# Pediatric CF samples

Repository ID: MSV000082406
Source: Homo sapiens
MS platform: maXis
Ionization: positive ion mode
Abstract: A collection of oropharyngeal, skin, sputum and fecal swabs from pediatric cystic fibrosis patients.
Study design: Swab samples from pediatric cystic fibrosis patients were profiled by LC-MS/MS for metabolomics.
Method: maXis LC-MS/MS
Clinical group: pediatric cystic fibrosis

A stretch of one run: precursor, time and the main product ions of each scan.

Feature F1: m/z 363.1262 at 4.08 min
	105.0289;1.00
	107.0458;0.27
	163.0716;0.68
	164.0771;0.22
	285.0619;0.33
	286.0626;0.20
	317.0243;0.24
	347.1792;0.21
	355.1119;0.21
	361.2190;0.20

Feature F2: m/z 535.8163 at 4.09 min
	133.0817;1.00
	134.0874;0.49
	167.0883;0.32
	177.1105;0.71
	181.0472;0.34
	233.0755;0.64
	323.1414;0.44
	325.1277;0.38
	325.1995;0.74
	337.1078;0.64

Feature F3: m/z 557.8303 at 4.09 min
	89.0551;0.28
	133.0815;1.00
	144.0713;0.23
	177.1092;0.69
	188.0992;0.28
	221.1344;0.41
	233.0790;0.25
	283.1756;0.28
	347.0085;0.34
	365.0194;0.66

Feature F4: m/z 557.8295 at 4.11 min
	89.0563;0.49
	133.0815;1.00
	177.1081;0.43
	184.0681;0.27
	221.1361;0.25
	233.0726;0.26
	283.1725;0.35
	337.1018;0.59
	347.0055;0.23
	365.0154;0.22

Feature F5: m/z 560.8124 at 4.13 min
	89.0528;0.14
	133.0815;1.00
	233.0772;0.39
	235.0978;0.14
	337.1043;0.83
	338.1083;0.18
	349.1942;0.14
	351.1696;0.28
	365.1328;0.17
	560.8091;0.46

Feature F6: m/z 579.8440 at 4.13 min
	89.0538;0.39
	133.0825;1.00
	177.1084;0.51
	210.1133;0.16
	221.1373;0.17
	267.1539;0.16
	337.1027;0.54
	338.1053;0.25
	365.1327;0.22
	367.1418;0.23

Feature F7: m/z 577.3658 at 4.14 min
	133.0829;0.14
	177.1104;0.07
	233.0751;0.09
	265.1601;0.03
	283.1721;0.07
	337.1031;0.17
	338.1045;0.05
	365.1341;1.00
	366.1365;0.28
	367.1418;0.06

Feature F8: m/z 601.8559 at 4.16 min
	133.0823;1.00
	166.0916;0.15
	177.1064;0.79
	188.1021;0.15
	221.1351;0.42
	283.1732;0.37
	337.0995;0.15
	365.1352;0.35
	366.1320;0.18
	601.8593;0.17

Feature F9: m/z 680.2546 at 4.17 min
	337.1026;0.43
	338.1064;0.09
	339.1082;0.02
	365.1342;1.00
	366.1391;0.23
	367.1401;0.02

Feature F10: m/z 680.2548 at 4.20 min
	337.1028;0.47
	338.1092;0.08
	365.1342;1.00
	366.1400;0.19
	367.1417;0.04

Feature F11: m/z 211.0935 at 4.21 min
	77.0355;0.13
	91.0513;0.04
	105.0290;1.00
	105.0659;0.08
	106.0322;0.12
	119.0801;0.04
	135.1195;0.04
	149.0551;0.06
	181.0349;0.05
	209.0675;0.14

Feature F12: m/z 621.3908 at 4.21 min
	133.0822;0.41
	177.1107;0.33
	213.1100;0.13
	265.1613;0.17
	277.1039;1.00
	278.1035;0.20
	305.1367;0.22
	337.1026;0.74
	365.1334;0.30
	604.2529;0.11

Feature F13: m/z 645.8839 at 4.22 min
	89.0566;0.27
	131.0664;0.17
	133.0820;1.00
	149.0552;0.78
	177.1085;0.74
	188.0981;0.17
	210.1136;0.19
	283.1740;0.24
	337.1010;0.30
	365.1303;0.19

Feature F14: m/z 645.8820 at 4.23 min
	89.0555;0.23
	133.0819;0.55
	149.0560;1.00
	150.0582;0.20
	177.1071;0.74
	327.2010;0.18
	337.1034;0.57
	365.1295;0.22
	643.2489;0.20
	643.4124;0.21

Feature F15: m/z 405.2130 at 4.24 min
	105.0298;0.17
	173.0428;0.20
	191.0560;0.18
	204.0591;0.12
	209.0656;1.00
	215.0142;0.10
	233.1026;0.13
	241.1227;0.13
	251.0873;0.17
	267.2990;0.10

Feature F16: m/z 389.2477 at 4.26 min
	81.0673;0.05
	135.0766;0.09
	145.0604;0.05
	173.0427;0.06
	179.1037;0.06
	187.0707;0.06
	190.1264;0.05
	209.0694;0.09
	215.0188;0.13
	389.2489;1.00

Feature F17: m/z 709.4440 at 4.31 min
	117.0859;0.06
	133.0807;0.17
	177.1114;0.04
	276.1464;0.07
	337.0992;0.05
	351.2133;0.05
	365.1355;1.00
	366.1376;0.22
	367.1399;0.06
	399.1034;0.05

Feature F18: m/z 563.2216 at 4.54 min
	125.0922;0.07
	247.0915;0.17
	249.1142;0.11
	297.1704;0.08
	327.0394;0.07
	335.1776;0.12
	337.1013;1.00
	338.1053;0.16
	493.2750;0.07
	561.3398;0.07

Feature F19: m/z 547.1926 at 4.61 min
	233.0772;0.15
	234.0802;0.04
	337.1029;1.00
	338.1049;0.15
	339.1009;0.03

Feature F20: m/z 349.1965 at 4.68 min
	93.0649;0.09
	105.0293;0.16
	117.0607;0.13
	141.0431;0.10
	167.0222;0.10
	176.0694;0.11
	295.1877;0.09
	315.0990;0.09
	320.1826;0.09
	349.1970;1.00

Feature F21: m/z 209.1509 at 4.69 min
	77.0342;0.16
	91.0498;0.11
	97.0599;0.17
	105.0293;1.00
	105.0650;0.09
	115.0481;0.08
	116.0574;0.08
	149.0545;0.10
	150.0635;0.10
	179.0010;0.08

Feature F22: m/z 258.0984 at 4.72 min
	87.9317;0.05
	105.0299;1.00
	106.0334;0.15
	125.0541;0.08
	147.1197;0.04
	163.0719;0.33
	164.0771;0.06
	178.0720;0.05
	210.0309;0.06
	215.0219;0.09

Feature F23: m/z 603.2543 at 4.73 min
	149.0555;0.02
	243.0982;0.04
	261.1057;0.14
	262.1139;0.03
	289.1353;0.03
	337.0991;0.03
	365.1332;1.00
	366.1345;0.12
	367.1367;0.03

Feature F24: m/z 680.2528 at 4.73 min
	337.1025;0.44
	338.1049;0.09
	365.1332;1.00
	366.1368;0.16
	367.1438;0.03

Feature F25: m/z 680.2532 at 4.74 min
	337.1022;0.42
	338.1040;0.09
	365.1335;1.00
	366.1357;0.25
	367.1370;0.03

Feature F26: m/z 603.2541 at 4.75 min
	261.1062;0.18
	365.1331;1.00
	366.1359;0.27
	367.1438;0.04

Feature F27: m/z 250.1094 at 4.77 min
	105.0281;1.00
	135.0455;0.15
	163.0252;0.12
	163.0741;0.23
	181.0334;0.20
	199.0411;0.86
	200.0470;0.18
	201.0403;0.16
	239.0722;0.77
	240.0767;0.11

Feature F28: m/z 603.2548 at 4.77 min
	243.0994;0.04
	261.1062;0.22
	262.1097;0.02
	365.1339;1.00
	365.1919;0.03
	366.1357;0.19
	367.1444;0.02

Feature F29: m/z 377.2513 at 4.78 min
	105.0290;0.52
	160.9870;0.29
	178.9982;0.32
	197.0083;0.50
	209.0674;0.15
	215.0198;1.00
	216.0232;0.14
	258.0979;0.26
	295.0821;0.28
	313.0934;0.24

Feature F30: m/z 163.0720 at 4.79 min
	77.0331;0.26
	78.0390;0.05
	81.0280;0.05
	81.0605;0.03
	91.0482;0.03
	93.0302;0.02
	96.0636;0.04
	105.0292;1.00
	106.0335;0.10
	106.0533;0.03

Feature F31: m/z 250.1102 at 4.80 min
	105.0289;1.00
	106.0335;0.14
	135.0457;0.28
	199.0414;0.96
	200.0427;0.19
	201.0383;0.13
	203.0542;0.15
	221.0627;0.18
	239.0740;0.94
	240.0761;0.16

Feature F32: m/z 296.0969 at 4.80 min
	105.0298;1.00
	149.0546;0.36
	160.9872;0.11
	163.0701;0.74
	178.9970;0.14
	197.0055;0.19
	205.0099;0.15
	215.0179;0.69
	216.0185;0.12
	233.0356;0.10

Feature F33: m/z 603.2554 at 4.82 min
	261.1067;0.23
	262.1099;0.07
	365.1345;1.00
	366.1390;0.24

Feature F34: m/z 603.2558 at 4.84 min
	261.1066;0.24
	262.1114;0.02
	365.1341;1.00
	366.1384;0.19
	367.1391;0.04

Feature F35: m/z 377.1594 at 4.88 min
	105.0290;0.13
	197.0086;0.12
	197.0798;0.30
	206.0860;0.10
	209.0652;0.08
	215.0193;0.40
	258.0987;1.00
	277.0706;0.17
	295.0823;0.54
	313.0924;0.34

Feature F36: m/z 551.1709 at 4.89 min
	178.9973;0.15
	197.0087;0.21
	215.0183;0.73
	277.0708;0.22
	295.0831;0.57
	313.0497;0.18
	313.0937;1.00
	331.0591;0.75
	332.0630;0.15
	333.0582;0.26

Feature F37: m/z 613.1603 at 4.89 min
	253.0017;0.08
	261.1121;0.10
	271.0150;0.12
	289.0240;0.09
	313.0906;0.19
	375.0401;0.33
	375.1809;0.06
	377.1873;0.15
	393.0499;1.00
	394.0550;0.17

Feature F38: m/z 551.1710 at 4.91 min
	179.0018;0.25
	215.0177;0.84
	237.0407;0.26
	261.1065;0.24
	277.0738;0.33
	295.0799;0.98
	313.0478;0.25
	313.0922;0.84
	313.1511;0.22
	331.0594;1.00

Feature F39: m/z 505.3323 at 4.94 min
	149.0538;0.04
	197.0094;0.03
	215.0211;0.08
	261.1059;0.15
	262.1056;0.02
	267.1539;0.36
	268.1591;0.05
	295.0888;0.02
	503.2567;0.03
	505.3333;1.00

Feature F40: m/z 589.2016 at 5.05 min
	209.1119;0.05
	261.1082;0.07
	275.0851;0.42
	276.0861;0.04
	277.0847;0.04
	337.1017;1.00
	338.1057;0.17
	351.2086;0.07
	365.1312;0.05
	587.3347;0.06

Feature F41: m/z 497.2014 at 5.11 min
	231.1085;0.07
	235.1375;0.06
	259.0910;1.00
	260.0920;0.27
	261.1063;0.97
	262.1114;0.17
	337.1054;0.09
	377.1591;0.18
	437.1744;0.10
	438.1787;0.07

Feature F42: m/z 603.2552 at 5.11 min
	103.0730;0.03
	259.0929;0.16
	261.1092;0.21
	262.1079;0.03
	263.1559;0.03
	337.1030;0.07
	365.1338;1.00
	366.1382;0.22
	367.1462;0.04
	405.3011;0.04

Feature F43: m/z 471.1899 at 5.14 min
	227.0586;0.18
	233.0767;0.45
	245.0657;0.25
	261.1059;1.00
	262.1105;0.19
	263.0800;0.32
	264.0848;0.19
	301.0954;0.18
	319.1037;0.11
	471.1945;0.13

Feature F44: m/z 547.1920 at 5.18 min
	233.0745;0.18
	234.0817;0.02
	261.1049;0.05
	273.0773;0.02
	305.1295;0.03
	337.1025;1.00
	338.1055;0.26
	339.1132;0.03
	402.9639;0.02
	544.3046;0.02

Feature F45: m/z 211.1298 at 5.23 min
	77.0338;0.14
	105.0281;1.00
	137.0242;0.08
	141.0192;0.13
	145.0122;0.09
	147.1116;0.08
	149.0592;0.16
	165.0590;0.09
	197.0037;0.08
	199.0464;0.12

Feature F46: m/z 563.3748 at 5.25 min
	125.0937;0.02
	233.0716;0.02
	325.1984;0.04
	337.1009;0.11
	351.2070;0.02
	365.1339;0.02
	366.1419;0.03
	405.1792;0.02
	408.3383;0.02
	563.3757;1.00

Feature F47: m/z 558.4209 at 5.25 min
	111.0449;0.07
	159.1083;0.07
	175.1107;0.07
	201.1201;0.11
	209.1414;0.07
	337.0948;0.10
	365.1358;1.00
	365.1981;0.07
	366.1451;0.08
	386.4705;0.09

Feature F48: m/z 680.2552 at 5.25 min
	337.1037;0.60
	338.1039;0.12
	365.1343;1.00
	366.1367;0.22
	367.1425;0.03

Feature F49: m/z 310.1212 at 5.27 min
	100.0155;0.30
	102.9811;0.12
	105.0322;0.11
	116.0112;0.83
	118.0303;0.11
	129.0691;0.08
	153.0363;0.09
	166.9540;1.00
	205.1151;0.13
	274.9098;0.10

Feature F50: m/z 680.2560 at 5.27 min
	337.1035;0.45
	338.1064;0.14
	339.1095;0.02
	365.1349;1.00
	366.1375;0.22
	367.1408;0.02

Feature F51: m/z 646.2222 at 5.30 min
	140.0112;0.30
	149.0559;0.80
	150.0586;0.18
	177.0253;0.38
	245.1306;0.07
	315.1176;0.07
	332.1018;1.00
	333.1127;0.15
	334.1048;0.10
	337.1054;0.50

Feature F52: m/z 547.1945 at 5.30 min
	169.1082;0.02
	185.1311;0.02
	233.0739;0.17
	337.1018;1.00
	338.1055;0.21
	339.1133;0.04
	351.2112;0.02
	365.1331;0.03
	545.3341;0.03

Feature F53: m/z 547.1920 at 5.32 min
	233.0762;0.19
	261.1096;0.03
	269.1059;0.02
	331.2118;0.02
	337.1027;1.00
	338.1094;0.14
	545.3421;0.02

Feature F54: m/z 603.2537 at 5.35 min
	191.0699;0.04
	261.1061;0.26
	295.1870;0.05
	333.1565;0.04
	337.1007;0.05
	365.1342;1.00
	366.1057;0.07
	366.1393;0.17
	367.1083;0.04
	367.1514;0.05

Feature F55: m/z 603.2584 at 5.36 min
	243.0960;0.03
	261.1086;0.22
	262.1134;0.06
	263.0811;0.03
	291.1179;0.03
	337.1000;0.11
	363.2005;0.03
	365.1333;1.00
	366.1333;0.24
	386.1591;0.03

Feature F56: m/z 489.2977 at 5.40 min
	173.0767;0.09
	215.0182;0.20
	261.1074;0.17
	268.0599;0.07
	277.1752;0.14
	279.1831;0.07
	287.1164;0.07
	337.1055;0.09
	353.2441;0.07
	489.3001;1.00

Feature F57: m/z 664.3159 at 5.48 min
	125.0499;0.12
	169.0950;0.27
	227.1393;0.46
	245.1546;0.17
	287.1588;0.32
	335.2190;0.17
	337.1055;0.77
	349.1942;0.14
	353.1007;1.00
	365.1347;0.12

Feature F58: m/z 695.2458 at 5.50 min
	123.0375;0.02
	337.1001;0.10
	353.0965;1.00
	353.1515;0.02
	354.1049;0.16
	365.1349;1.00
	366.1371;0.26
	367.1336;0.04
	379.2003;0.03
	381.2229;0.02

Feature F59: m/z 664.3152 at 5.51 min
	149.0548;0.04
	185.1287;0.02
	227.1395;0.04
	337.1030;0.52
	338.1059;0.07
	349.1943;0.03
	353.0972;1.00
	354.1012;0.12

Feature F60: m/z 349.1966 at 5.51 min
	105.0288;0.44
	106.0321;0.06
	121.0240;1.00
	122.0258;0.06
	149.0566;0.68
	150.0569;0.07
	165.0508;0.79
	166.0539;0.12
	167.0609;0.05
	221.1223;0.06

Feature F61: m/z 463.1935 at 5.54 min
	105.0301;0.12
	149.0926;0.09
	163.0244;0.09
	199.0865;0.09
	205.1295;0.09
	233.0717;0.10
	237.1572;0.09
	261.1089;0.09
	347.1077;0.21
	463.1973;1.00

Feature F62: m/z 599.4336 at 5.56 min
	163.0739;0.17
	163.1062;0.10
	222.0728;0.11
	245.1377;0.11
	261.1035;0.34
	337.0985;0.25
	353.1023;0.11
	365.1340;1.00
	443.1549;0.10
	548.2012;0.13

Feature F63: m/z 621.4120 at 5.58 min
	149.0558;0.16
	197.1247;0.10
	227.1362;0.16
	228.1250;0.13
	261.1094;0.18
	273.1508;0.09
	337.1010;0.48
	365.1302;0.22
	619.3751;0.13
	621.4133;1.00

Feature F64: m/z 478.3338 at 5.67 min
	91.0472;0.06
	133.0940;0.05
	153.0897;0.09
	228.1288;0.05
	233.0748;1.00
	234.0777;0.15
	269.1318;0.42
	270.1337;0.06
	295.0890;0.08
	337.2040;0.05

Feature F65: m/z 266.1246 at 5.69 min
	89.0192;0.84
	99.0042;0.31
	110.9713;0.17
	117.0137;0.14
	180.9970;0.14
	201.0372;0.35
	208.9924;0.19
	219.0519;0.57
	237.0625;1.00
	241.0529;0.19

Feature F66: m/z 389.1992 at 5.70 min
	182.0294;0.24
	185.0545;0.12
	207.0501;0.13
	219.0521;0.79
	237.0620;1.00
	238.0644;0.13
	303.1102;0.11
	321.1184;0.41
	329.1458;0.18
	349.1113;0.12

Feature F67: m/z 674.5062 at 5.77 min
	89.0544;0.15
	133.0799;0.13
	149.0550;0.35
	163.0721;0.45
	175.1253;0.15
	337.1042;0.46
	343.1573;0.18
	361.1953;0.13
	365.1342;1.00
	366.1355;0.19

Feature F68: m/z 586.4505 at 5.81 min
	91.0464;0.07
	123.0737;0.08
	159.1118;0.08
	189.1121;0.08
	337.1015;1.00
	338.1075;0.33
	371.2244;0.07
	373.2328;0.09
	583.3071;0.31
	584.3129;0.23

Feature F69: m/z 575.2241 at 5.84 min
	135.0791;0.03
	227.1246;0.09
	245.1333;0.04
	261.1060;0.47
	262.1089;0.11
	337.1026;1.00
	338.1039;0.16
	365.1348;0.31
	366.1337;0.11
	369.2296;0.04

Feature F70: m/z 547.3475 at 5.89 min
	97.0957;0.06
	125.0926;0.08
	189.1070;0.06
	227.1251;0.06
	233.0742;0.15
	337.1022;1.00
	338.1068;0.23
	369.2217;0.05
	387.2365;0.05
	547.3544;0.12

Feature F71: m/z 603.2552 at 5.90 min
	227.1332;0.07
	243.0850;0.08
	261.1084;0.55
	262.1100;0.10
	287.0231;0.05
	293.1777;0.08
	337.1031;0.15
	365.1340;1.00
	366.1359;0.22
	504.7441;0.06

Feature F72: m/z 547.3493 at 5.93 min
	125.0961;0.03
	233.0746;0.20
	234.0781;0.04
	261.1065;0.05
	307.0918;0.19
	337.1018;1.00
	338.1047;0.21
	339.1066;0.04
	545.3391;0.06
	545.3774;0.03

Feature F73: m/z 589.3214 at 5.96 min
	125.0935;0.46
	189.1078;0.39
	213.1094;0.49
	227.1243;1.00
	228.1301;0.26
	245.1358;0.24
	383.2022;0.42
	401.2132;0.40
	415.2351;0.25
	553.2959;0.27

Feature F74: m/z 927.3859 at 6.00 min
	133.0592;0.06
	233.0810;0.12
	365.1272;0.06
	365.2049;0.08
	414.7408;0.07
	867.3600;0.11
	868.3647;0.08
	923.0090;0.25
	924.0162;0.08
	927.3854;1.00

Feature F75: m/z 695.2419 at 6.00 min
	335.2227;0.08
	337.1033;1.00
	338.1060;0.20
	339.1086;0.07
	351.1111;0.08
	365.1263;0.07
	379.1135;0.39
	381.1281;0.59
	382.1441;0.09
	693.4168;0.10

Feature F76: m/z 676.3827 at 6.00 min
	149.0585;0.05
	163.0736;0.06
	227.1255;0.03
	243.0961;0.02
	333.1971;0.02
	335.2168;0.03
	337.1034;0.65
	338.1058;0.06
	365.1344;1.00
	366.1327;0.13

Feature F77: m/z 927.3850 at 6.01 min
	337.1042;0.04
	366.2153;0.04
	367.2116;0.05
	425.2371;0.07
	426.2319;0.06
	867.3599;0.16
	868.3683;0.08
	923.0164;0.20
	924.0039;0.06
	927.3830;1.00

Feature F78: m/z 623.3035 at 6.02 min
	147.1140;0.16
	249.1800;0.16
	307.0923;0.46
	307.2169;0.17
	308.2211;0.15
	337.1047;0.39
	381.1719;0.17
	435.1874;0.31
	438.2173;0.19
	623.3021;1.00

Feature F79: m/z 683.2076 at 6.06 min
	149.0528;0.06
	217.0460;0.26
	337.1021;1.00
	338.1066;0.31
	365.1334;0.58
	366.1007;0.07
	366.1359;0.37
	367.1432;0.09
	369.0929;0.19
	437.1883;0.11

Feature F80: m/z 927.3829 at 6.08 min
	425.2308;0.03
	437.1881;0.02
	726.3464;0.02
	808.3466;0.02
	867.3586;0.10
	868.3730;0.04
	869.3894;0.02
	923.0158;0.07
	924.0172;0.03
	927.3823;1.00

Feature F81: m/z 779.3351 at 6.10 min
	227.1325;0.08
	316.2008;0.06
	361.2030;0.05
	365.1325;0.12
	435.2527;0.06
	437.1934;1.00
	438.1927;0.35
	439.1922;0.06
	463.2573;0.06
	499.3126;0.06

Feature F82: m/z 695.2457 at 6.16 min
	335.2143;0.03
	337.1046;0.28
	338.1085;0.05
	381.1295;1.00
	382.1320;0.25
	383.1359;0.04

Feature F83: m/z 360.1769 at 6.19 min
	105.0284;1.00
	106.0326;0.17
	121.0245;0.38
	136.9147;0.08
	163.0695;0.42
	172.9385;0.08
	179.0678;0.13
	190.9494;0.14
	208.9652;0.09
	341.1294;0.09

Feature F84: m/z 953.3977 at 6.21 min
	168.0114;0.08
	311.1212;0.14
	381.1295;0.21
	392.2265;0.10
	415.2488;0.09
	603.2825;0.08
	656.8476;0.09
	883.2866;0.10
	893.4122;0.11
	953.4102;1.00

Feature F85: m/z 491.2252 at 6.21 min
	187.1140;0.11
	209.1190;0.15
	261.1024;0.12
	271.1091;0.17
	283.1622;0.13
	369.1879;0.14
	369.2026;0.15
	375.1385;0.18
	376.1429;0.12
	491.2256;1.00

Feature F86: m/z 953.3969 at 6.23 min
	147.0777;0.07
	169.0848;0.07
	207.1405;0.07
	293.1301;0.07
	385.0759;0.07
	451.2426;0.07
	638.3008;0.12
	647.2653;0.08
	816.3173;0.07
	953.3948;1.00

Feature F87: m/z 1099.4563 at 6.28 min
	233.0673;0.07
	337.1022;0.19
	337.2032;0.07
	657.3324;0.07
	659.3248;0.06
	667.3708;0.08
	782.9301;0.07
	839.4020;0.06
	1040.4287;0.12
	1099.4562;1.00

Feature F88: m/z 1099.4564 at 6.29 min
	144.1053;0.03
	337.1014;0.09
	381.1156;0.03
	417.2399;0.04
	503.8050;0.03
	598.3090;0.03
	657.3259;0.03
	717.3386;0.03
	1039.4849;0.03
	1099.4578;1.00

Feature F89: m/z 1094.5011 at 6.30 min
	337.1052;0.89
	477.2673;0.77
	537.2867;0.43
	597.2999;0.73
	657.3318;0.84
	717.3334;0.73
	718.3402;0.45
	957.4205;0.40
	958.4410;0.49
	1094.4969;1.00

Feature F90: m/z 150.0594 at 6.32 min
	77.0339;0.33
	77.0573;0.05
	88.9960;0.02
	105.0290;1.00
	106.0324;0.17
	107.0347;0.02

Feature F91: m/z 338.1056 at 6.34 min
	105.0321;0.87
	106.0352;0.20
	108.9694;0.22
	149.0522;0.32
	151.0644;0.23
	181.0070;0.21
	181.0204;0.24
	217.0319;0.24
	223.0106;0.19
	338.1090;1.00

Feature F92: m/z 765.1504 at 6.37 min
	337.1049;0.05
	373.2252;0.03
	389.0880;0.03
	451.0351;0.39
	452.0374;0.07
	469.0453;1.00
	470.0483;0.18
	471.0471;0.09
	669.3240;0.04

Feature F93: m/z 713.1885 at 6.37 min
	149.0532;0.07
	337.1043;0.05
	371.0727;0.07
	389.0889;0.04
	399.0727;1.00
	400.0768;0.21
	402.0524;0.06
	411.0518;0.05
	417.0845;0.71
	418.0890;0.11

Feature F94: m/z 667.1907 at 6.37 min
	149.0562;0.04
	337.1002;0.05
	337.2011;0.03
	353.0758;1.00
	354.0803;0.17
	355.0735;0.08
	355.2118;0.06
	373.2251;0.24
	374.2245;0.05
	391.2341;0.14

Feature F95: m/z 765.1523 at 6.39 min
	337.1015;0.07
	371.0790;0.03
	389.0893;0.03
	451.0339;0.35
	452.0361;0.10
	469.0452;1.00
	470.0497;0.22
	471.0461;0.08
	669.3231;0.02
	670.3293;0.02

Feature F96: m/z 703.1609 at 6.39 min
	149.0559;0.11
	285.0598;0.04
	371.0738;0.03
	389.0438;0.31
	390.0488;0.07
	391.0417;0.07
	407.0551;1.00
	408.0564;0.23
	409.0515;0.38
	410.0524;0.07

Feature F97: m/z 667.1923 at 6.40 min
	337.1020;0.24
	351.1152;0.16
	352.1244;0.05
	353.0767;1.00
	354.0798;0.17
	355.0735;0.06
	355.2133;0.04
	373.2261;0.22
	391.2335;0.15
	665.4485;0.04

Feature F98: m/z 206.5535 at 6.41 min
	105.0280;1.00
	106.0325;0.16
	160.9852;0.18
	164.9764;0.20
	178.9992;0.51
	180.0034;0.23
	184.0000;0.14
	197.0114;0.68
	198.0122;0.13
	202.0133;0.30

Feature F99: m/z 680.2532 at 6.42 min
	337.1024;0.49
	338.1061;0.11
	365.1340;1.00
	366.1368;0.26
	367.1364;0.03

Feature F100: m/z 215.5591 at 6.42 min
	105.0281;1.00
	143.1033;0.07
	147.9800;0.11
	160.9870;0.79
	165.9872;0.11
	179.0007;0.29
	180.0035;0.11
	197.0079;0.61
	198.0088;0.08
	202.0071;0.11
